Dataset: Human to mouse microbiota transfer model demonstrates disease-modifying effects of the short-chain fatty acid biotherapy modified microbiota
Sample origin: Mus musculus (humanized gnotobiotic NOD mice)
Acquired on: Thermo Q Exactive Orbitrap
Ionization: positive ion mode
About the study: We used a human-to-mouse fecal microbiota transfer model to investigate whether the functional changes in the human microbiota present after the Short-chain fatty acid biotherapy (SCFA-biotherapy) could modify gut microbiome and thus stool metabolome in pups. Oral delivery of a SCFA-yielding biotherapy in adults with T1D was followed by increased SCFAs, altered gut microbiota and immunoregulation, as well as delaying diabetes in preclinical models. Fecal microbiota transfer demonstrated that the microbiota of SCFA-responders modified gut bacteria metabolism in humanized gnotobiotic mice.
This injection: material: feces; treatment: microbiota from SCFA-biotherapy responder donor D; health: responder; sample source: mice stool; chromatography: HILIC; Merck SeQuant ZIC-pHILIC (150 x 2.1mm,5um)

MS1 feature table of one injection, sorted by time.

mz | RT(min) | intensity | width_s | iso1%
163.0606 | 15.51 | 1.5e6 | 12 | -
227.1142 | 15.51 | 1.5e6 | 13 | -
254.0696 | 15.51 | 1.0e6 | 17 | -
216.0638 | 15.52 | 4.9e6 | 15 | -
332.1584 | 15.52 | 3.2e6 | 15 | 17
212.6235 | 15.52 | 3.0e6 | 15 | 26
118.1031 | 15.52 | 2.5e6 | 10 | -
415.1467 | 15.52 | 1.5e6 | 15 | -
337.1611 | 15.52 | 1.3e6 | 19 | -
184.0739 | 15.54 | 4.1e6 | 39 | -
248.1610 | 15.54 | 3.7e6 | 12 | -
128.0181 | 15.54 | 3.1e6 | 17 | -
175.1083 | 15.55 | 3.4e6 | 15 | -
281.1505 | 15.55 | 2.2e6 | 16 | -
291.1541 | 15.55 | 1.3e6 | 10 | -
491.2482 | 15.55 | 1.1e6 | 99 | -
283.1409 | 15.57 | 2.4e6 | 14 | -
437.1887 | 15.57 | 1.7e6 | 32 | -
280.1398 | 15.57 | 1.5e6 | 18 | -
316.1260 | 15.57 | 1.3e6 | 16 | -
295.1656 | 15.57 | 1.2e6 | 19 | -
275.1600 | 15.58 | 4.7e6 | 31 | -
403.1352 | 15.58 | 3.6e6 | 16 | -
285.1445 | 15.58 | 1.6e6 | 15 | -
452.2147 | 15.58 | 1.3e6 | 20 | -
406.2189 | 15.58 | 1.2e6 | 20 | -
422.1068 | 15.60 | 3.7e6 | 19 | 17
205.1190 | 15.60 | 3.6e6 | 19 | 12
259.1408 | 15.60 | 3.0e6 | 16 | -
332.1933 | 15.60 | 2.2e6 | 16 | -
327.1547 | 15.60 | 1.4e6 | 16 | -
299.1607 | 15.60 | 1.1e6 | 16 | -
318.1664 | 15.60 | 1.0e6 | 12 | -
272.1607 | 15.61 | 3.8e6 | 16 | -
218.1220 | 15.61 | 3.6e6 | 18 | -
184.0281 | 15.61 | 3.3e6 | 14 | -
345.1793 | 15.61 | 1.3e6 | 13 | -
336.1408 | 15.61 | 1.1e6 | 13 | -
304.1508 | 15.61 | 1.0e6 | 17 | -
150.0765 | 15.63 | 3.1e6 | 14 | -
264.6192 | 15.63 | 1.5e6 | 17 | -
257.1249 | 15.63 | 1.3e6 | 16 | -
241.1188 | 15.63 | 1.1e6 | 18 | -
239.0814 | 15.63 | 1.0e6 | 14 | -
288.1192 | 15.64 | 3.0e6 | 18 | -
191.0669 | 15.64 | 1.0e6 | 15 | -
375.1995 | 15.66 | 1.6e6 | 17 | -
246.1091 | 15.66 | 1.3e6 | 18 | -
303.1664 | 15.67 | 3.4e6 | 17 | 19
168.0789 | 15.67 | 2.6e6 | 57 | -
435.2358 | 15.67 | 1.4e6 | 23 | -
296.0985 | 15.69 | 2.3e6 | 18 | -
382.1581 | 15.69 | 1.2e6 | 11 | -
195.0295 | 15.69 | 1.1e6 | 15 | -
231.0982 | 15.71 | 1.5e6 | 17 | -
187.0720 | 15.71 | 1.2e6 | 15 | -
397.2339 | 15.71 | 1.1e6 | 13 | -
262.1405 | 15.72 | 2.8e6 | 16 | 20
262.1039 | 15.72 | 1.9e6 | 35 | -
408.1655 | 15.72 | 1.3e6 | 17 | -
284.1727 | 15.74 | 1.4e6 | 19 | -
206.1030 | 15.74 | 1.4e6 | 17 | -
357.2142 | 15.74 | 1.3e6 | 15 | -
360.1768 | 15.77 | 4.1e6 | 23 | 29
117.0549 | 15.77 | 1.1e6 | 14 | -
342.1664 | 15.78 | 3.0e6 | 17 | -
323.1456 | 15.80 | 2.7e6 | 36 | -
300.1923 | 15.80 | 2.6e6 | 14 | -
176.1284 | 15.80 | 1.2e6 | 14 | -
389.1185 | 15.80 | 1.0e6 | 14 | -
305.1473 | 15.83 | 1.6e6 | 21 | -
248.0882 | 15.83 | 1.3e6 | 11 | -
235.0930 | 15.83 | 1.2e6 | 34 | -
176.0779 | 15.84 | 1.2e6 | 9 | -
367.1143 | 15.86 | 1.8e6 | 16 | -
347.1924 | 15.86 | 1.8e6 | 18 | -
492.1937 | 15.86 | 1.0e6 | 30 | -
177.1003 | 15.87 | 1.9e6 | 14 | -
127.0687 | 15.87 | 1.8e6 | 14 | -
324.1924 | 15.87 | 1.6e6 | 14 | -
230.0776 | 15.87 | 1.0e6 | 11 | -
198.0855 | 15.89 | 4.5e6 | 14 | -
113.0711 | 15.89 | 3.2e6 | 15 | -
376.1460 | 15.89 | 2.6e6 | 15 | -
330.1188 | 15.89 | 1.9e6 | 16 | -
261.1199 | 15.89 | 1.9e6 | 16 | -
233.1250 | 15.89 | 1.4e6 | 14 | -
392.1305 | 15.89 | 1.1e6 | 15 | -
242.1252 | 15.89 | 1.1e6 | 15 | -
278.0995 | 15.89 | 1.1e6 | 17 | -
303.1185 | 15.90 | 2.4e6 | 17 | -
176.1195 | 15.90 | 1.4e6 | 13 | -
115.0868 | 15.90 | 1.4e6 | 14 | -
400.1492 | 15.90 | 1.3e6 | 17 | -
296.1610 | 15.90 | 1.3e6 | 17 | -
372.1869 | 15.92 | 2.2e6 | 21 | -
641.1253 | 15.92 | 1.8e6 | 15 | -
311.1606 | 15.92 | 1.6e6 | 18 | -
290.1475 | 15.92 | 1.3e6 | 18 | -
397.0752 | 15.92 | 1.2e6 | 17 | -
